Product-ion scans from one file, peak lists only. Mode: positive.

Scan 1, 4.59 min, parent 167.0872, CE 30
{"101.116","2"; "126.022","2"; "149.071","2"; "167.088","100"}

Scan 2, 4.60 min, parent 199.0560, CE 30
{"74.097","9"; "100.076","3"; "121.076","4"; "135.092","2"; "163.087","5"; "171.088","3"; "181.073","3"; "181.098","4"; "199.056","100"}

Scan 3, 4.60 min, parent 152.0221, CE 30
{"110.071","20"; "124.076","19"; "124.087","73"; "134.060","19"; "152.022","100"}

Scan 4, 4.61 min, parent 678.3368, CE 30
{"136.048","45"; "154.059","100"; "226.828","11"; "226.849","77"; "226.870","11"; "285.129","20"; "416.198","42"}

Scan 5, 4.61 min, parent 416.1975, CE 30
{"136.048","54"; "154.059","100"; "226.850","38"; "285.129","34"}

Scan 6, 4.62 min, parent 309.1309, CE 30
{"226.843","23"; "226.860","7"; "309.131","100"}

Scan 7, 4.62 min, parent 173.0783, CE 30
{"70.065","50"; "109.076","1"; "137.071","1"; "146.071","1"; "155.082","2"; "173.079","100"}

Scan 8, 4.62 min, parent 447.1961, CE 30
{"166.084","100"; "176.040","4"; "226.849","24"; "242.925","5"}

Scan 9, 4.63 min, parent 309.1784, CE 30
{"59.049","2"; "110.071","3"; "166.084","100"; "173.030","5"; "177.066","3"; "177.102","5"; "226.843","6"; "226.855","2"; "226.858","2"; "309.179","40"}

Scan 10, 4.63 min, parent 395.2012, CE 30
{"114.066","4"; "166.084","100"; "219.113","5"; "226.853","16"; "395.202","17"}

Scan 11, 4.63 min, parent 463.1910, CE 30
{"110.058","3"; "182.079","100"; "226.849","2"; "226.855","2"; "463.192","1"}

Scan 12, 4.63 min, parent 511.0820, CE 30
{"104.992","7"; "116.992","7"; "183.003","21"; "197.019","8"; "221.003","15"; "226.849","34"; "335.051","8"; "373.051","10"; "511.082","100"}

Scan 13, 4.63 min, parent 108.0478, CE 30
{"44.049","94"; "80.050","2"; "81.045","7"; "108.048","100"}

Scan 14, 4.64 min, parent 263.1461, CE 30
{"90.055","19"; "114.055","18"; "132.077","100"; "168.138","18"}

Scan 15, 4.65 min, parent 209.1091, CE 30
{"110.071","4"; "136.087","2"; "164.090","2"; "192.086","3"; "209.109","100"}

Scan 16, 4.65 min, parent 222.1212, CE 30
{"70.065","6"; "110.097","3"; "119.049","3"; "134.097","4"; "153.139","5"; "179.080","2"; "222.122","100"}

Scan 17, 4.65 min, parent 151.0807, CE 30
{"45.033","1"; "89.060","2"; "109.051","1"; "110.054","1"; "134.054","1"; "151.081","100"}

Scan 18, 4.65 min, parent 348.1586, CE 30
{"58.065","9"; "113.060","43"; "118.086","6"; "226.844","16"; "348.159","100"}

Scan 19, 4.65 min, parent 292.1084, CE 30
{"160.097","10"; "226.853","9"; "226.855","8"; "292.109","100"}

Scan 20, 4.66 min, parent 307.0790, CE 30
{"226.849","9"; "307.079","100"}

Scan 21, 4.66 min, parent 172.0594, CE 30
{"57.070","5"; "83.060","2"; "97.072","2"; "98.096","2"; "114.066","4"; "116.053","2"; "126.074","3"; "126.091","5"; "154.086","2"; "172.060","100"}

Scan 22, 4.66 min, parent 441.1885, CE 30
{"226.849","100"; "380.388","13"; "441.184","78"}

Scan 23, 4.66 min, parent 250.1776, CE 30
{"226.840","15"; "226.857","19"; "250.178","100"}

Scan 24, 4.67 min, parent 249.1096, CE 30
{"226.849","14"; "249.110","100"}

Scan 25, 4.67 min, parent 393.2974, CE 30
{"113.060","8"; "114.063","4"; "215.081","22"; "216.085","14"; "217.087","14"; "226.841","5"; "226.845","10"; "226.851","17"; "226.859","5"; "393.297","100"}

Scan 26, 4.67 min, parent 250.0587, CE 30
{"104.107","5"; "190.038","9"; "226.849","14"; "250.059","100"}

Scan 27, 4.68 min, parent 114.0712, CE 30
{"44.049","100"; "86.071","42"}

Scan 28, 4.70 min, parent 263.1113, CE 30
{"114.055","3"; "202.058","2"; "218.065","3"; "219.069","5"; "226.841","3"; "226.857","3"; "245.102","2"; "263.111","100"}

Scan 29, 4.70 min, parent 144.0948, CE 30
{"58.065","74"; "84.081","100"}

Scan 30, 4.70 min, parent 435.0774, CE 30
{"62.982","4"; "104.992","10"; "116.992","6"; "221.003","11"; "226.841","16"; "226.852","6"; "226.857","17"; "259.045","33"; "299.098","9"; "435.077","100"}
